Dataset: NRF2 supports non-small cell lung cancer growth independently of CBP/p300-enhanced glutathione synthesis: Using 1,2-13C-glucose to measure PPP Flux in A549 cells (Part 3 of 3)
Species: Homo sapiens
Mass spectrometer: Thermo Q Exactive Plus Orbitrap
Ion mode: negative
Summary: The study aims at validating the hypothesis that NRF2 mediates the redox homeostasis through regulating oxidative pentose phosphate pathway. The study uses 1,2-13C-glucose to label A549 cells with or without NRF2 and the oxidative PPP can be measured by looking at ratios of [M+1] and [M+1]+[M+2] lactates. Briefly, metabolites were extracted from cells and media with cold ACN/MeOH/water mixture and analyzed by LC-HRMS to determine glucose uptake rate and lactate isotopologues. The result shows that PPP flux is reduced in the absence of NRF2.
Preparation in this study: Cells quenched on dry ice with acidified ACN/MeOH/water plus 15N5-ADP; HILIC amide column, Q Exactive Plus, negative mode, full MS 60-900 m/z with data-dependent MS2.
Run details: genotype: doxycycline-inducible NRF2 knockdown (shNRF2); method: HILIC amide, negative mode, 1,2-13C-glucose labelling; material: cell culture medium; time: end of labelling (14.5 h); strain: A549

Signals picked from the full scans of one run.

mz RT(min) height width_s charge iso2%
141.070 3.43 1.1e5 10 - -
117.928 3.44 1.0e6 4 - -
237.950 3.44 1.7e5 19 - -
196.903 3.44 1.4e5 20 - -
112.014 3.44 1.0e5 8 - -
374.992 3.44 3.6e5 37 - -
183.138 3.44 1.0e5 29 - -
125.899 3.45 2.3e5 4 - -
312.023 3.45 1.2e5 7 - -
359.015 3.45 8.9e4 8 - -
216.901 3.45 8.7e4 9 - -
124.006 3.46 2.8e5 3 - -
233.924 3.46 7.5e4 22 - -
125.899 3.47 2.2e5 2 - -
185.118 3.47 1.8e5 94 - -
141.010 3.47 1.3e5 5 - -
310.902 3.47 1.4e5 14 - -
116.971 3.47 1.1e5 2 - -
216.532 3.47 7.7e4 12 - -
60.014 3.48 1.2e5 7 - -
125.899 3.49 2.2e5 1 - -
216.994 3.49 8.2e4 2 - -
136.862 3.49 7.0e4 12 - -
115.030 3.50 1.2e6 1 - -
61.019 3.50 2.5e5 5 - -
61.971 3.51 3.2e5 4 - -
248.847 3.51 2.1e5 4 - -
140.962 3.51 1.7e5 6 - -
216.898 3.51 8.6e4 4 - -
61.001 3.51 7.1e4 4 - -
221.040 3.51 7.0e4 4 - -
220.039 3.51 1.8e5 6 - -
184.009 3.51 1.7e5 30 - -
271.095 3.51 1.0e5 7 - -
219.043 3.51 1.0e5 6 - -
95.980 3.51 9.5e4 10 - -
181.071 3.52 4.3e5 3 - -
134.046 3.52 3.0e5 33 - -
116.933 3.52 2.9e5 14 - -
125.899 3.52 2.3e5 2 - -
159.938 3.52 2.3e5 43 - -
347.044 3.52 1.7e5 6 2 -
152.046 3.52 7.1e4 12 - -
245.062 3.52 5.7e5 6 - -
62.003 3.52 3.1e5 3 - -
141.070 3.52 1.6e5 5 - -
248.089 3.52 1.5e5 3 - -
117.048 3.52 1.3e5 2 - -
255.196 3.52 1.0e5 2 - -
217.104 3.52 8.4e4 3 - -
61.032 3.52 7.8e4 5 - -
284.990 3.52 2.0e5 19 - -
217.048 3.52 1.9e5 3 - -
244.182 3.52 7.3e4 4 - -
114.018 3.53 1.3e5 24 - -
216.992 3.53 9.7e4 8 - -
300.996 3.53 7.7e4 6 - -
116.071 3.54 1.1e6 6 1 -
61.972 3.54 3.4e5 3 - -
62.984 3.54 1.5e5 7 - -
75.007 3.55 3.0e5 59 - -
227.165 3.55 1.1e5 26 - -
131.034 3.55 2.9e5 9 - -
125.899 3.55 2.7e5 2 - -
202.025 3.55 2.3e5 9 - -
249.102 3.55 1.5e5 2 - -
102.027 3.55 1.4e5 6 - -
126.019 3.55 7.9e4 5 - -
169.086 3.55 7.2e4 38 - -
123.901 3.56 6.9e5 16 - -
167.877 3.56 4.6e5 102 - -
280.988 3.56 3.3e5 7 - -
120.037 3.56 2.8e5 8 - -
85.003 3.56 1.4e5 9 - -
87.035 3.56 1.2e5 6 - -
255.063 3.56 1.2e5 3 - -
366.994 3.56 8.4e4 13 - -
112.998 3.56 7.3e4 15 - -
127.947 3.56 7.1e4 9 - -
352.929 3.56 6.9e4 3 - -
242.052 3.56 8.3e5 6 1 -
215.032 3.56 8.1e5 6 1 31
224.068 3.56 3.3e5 6 - -
113.023 3.56 2.5e5 7 - -
105.018 3.56 1.5e5 16 - -
218.999 3.56 1.4e5 13 - -
395.049 3.56 1.1e5 3 - -
298.142 3.56 1.0e5 5 - -
167.082 3.56 9.9e4 6 - -
296.126 3.56 8.4e4 1 - -
245.055 3.56 7.1e4 7 - -
71.013 3.57 8.7e5 6 1 -
73.019 3.57 8.5e5 5 - -
121.041 3.57 4.4e5 5 - -
133.041 3.57 3.5e5 5 - -
371.119 3.57 2.9e5 2 - -
246.062 3.57 2.6e5 6 - -
114.027 3.57 2.2e5 6 - -
150.048 3.57 2.0e5 4 - -
143.034 3.57 1.6e5 4 - -
151.051 3.57 1.5e5 6 - -
116.042 3.57 1.3e5 6 - -
189.050 3.57 1.2e5 3 - -
283.077 3.57 8.1e4 4 - -
322.036 3.57 7.5e4 5 - -
145.041 3.57 1.2e6 6 1 -
101.023 3.57 9.2e5 7 - -
114.055 3.57 7.1e5 4 - -
179.055 3.57 6.7e5 6 - -
103.030 3.57 6.1e5 5 - -
87.007 3.57 3.1e5 8 - -
227.068 3.57 2.7e5 5 - -
86.032 3.57 2.1e5 6 - -
97.019 3.57 1.8e5 6 - -
161.045 3.57 1.8e5 6 - -
127.030 3.57 1.4e5 4 - -
240.100 3.57 1.4e5 3 - -
239.077 3.57 1.3e5 6 - -
149.044 3.57 1.0e5 4 - -
83.013 3.57 7.6e4 2 - -
89.940 3.57 7.4e4 9 - -
248.986 3.58 2.5e5 6 - -
63.991 3.58 2.0e5 12 - -
132.037 3.58 1.7e5 6 - -
93.048 3.58 1.2e5 3 - -
263.985 3.58 8.3e4 6 - -
144.029 3.58 7.3e4 8 - -
249.096 3.58 1.3e6 7 1 -
246.121 3.58 2.1e5 6 - -
92.042 3.58 1.4e5 3 - -
129.018 3.58 1.4e5 10 - -
131.070 3.58 1.1e5 15 - -
155.070 3.58 7.6e4 20 - -
222.076 3.58 1.2e6 7 1 33
186.099 3.58 9.4e5 6 1 -
141.010 3.58 2.1e5 4 - -
185.093 3.58 1.5e5 6 - -
100.003 3.58 1.3e5 33 - -
223.073 3.58 1.3e5 6 - -
221.070 3.58 1.2e5 7 - -
106.040 3.59 2.8e5 1 - -
124.065 3.59 2.5e5 7 - -
248.845 3.59 1.9e5 4 - -
117.048 3.59 1.6e5 4 - -
110.035 3.59 1.3e5 9 - -
216.898 3.59 8.8e4 6 - -
125.899 3.60 2.2e5 4 - -
132.922 3.60 2.1e5 13 - -
174.992 3.60 2.1e5 66 - -
95.980 3.60 9.6e4 4 - -
117.928 3.60 1.1e6 7 - -
154.946 3.60 5.4e5 10 - -
157.544 3.60 8.7e4 2 - -
122.024 3.60 6.9e4 7 - -
141.011 3.61 2.3e5 6 - -
157.005 3.61 1.6e5 2 - -
300.010 3.61 1.1e5 12 - -
179.539 3.61 1.1e5 5 - -
126.055 3.61 7.7e4 9 - -
179.037 3.61 1.3e6 12 - -
405.081 3.61 7.7e4 4 - -
201.534 3.62 3.7e5 6 2 -
283.029 3.62 1.3e5 21 - -
269.212 3.62 8.8e4 15 - -
140.961 3.63 2.2e5 6 - -
146.907 3.63 1.9e5 10 - -
128.004 3.63 1.1e5 10 - -
137.026 3.63 9.0e4 13 - -
116.886 3.63 7.9e4 12 - -
404.078 3.64 2.6e5 6 - -
292.946 3.64 2.0e5 16 - -
286.912 3.64 1.6e5 16 - -
292.891 3.64 9.1e4 5 - -
165.021 3.64 8.8e4 4 - -
153.000 3.64 7.8e4 3 - -
179.037 3.64 1.3e6 2 - -
117.927 3.64 1.2e6 3 - -
342.062 3.64 5.7e5 5 1 -
171.065 3.64 5.5e5 4 1 -
232.924 3.64 4.9e5 17 - -
220.996 3.64 3.6e5 67 - -
118.029 3.64 2.8e5 36 - -
125.899 3.64 2.4e5 3 - -
173.081 3.64 2.3e5 7 - -
111.019 3.64 1.3e5 14 - -
127.075 3.64 1.4e5 5 - -
218.006 3.65 1.0e6 67 - -
217.011 3.65 2.1e5 8 - -
391.908 3.65 1.1e5 11 - -
200.023 3.65 9.9e4 8 - -
146.024 3.65 7.2e4 12 - -
99.925 3.66 1.4e5 14 - -
140.963 3.67 1.4e5 2 - -
248.850 3.67 1.2e5 3 - -
119.946 3.67 1.6e5 15 - -
116.971 3.67 1.1e5 15 - -
112.039 3.67 1.1e5 20 - -
170.045 3.67 1.0e5 4 - -
209.934 3.67 9.5e4 11 - -
162.939 3.67 8.4e4 6 - -
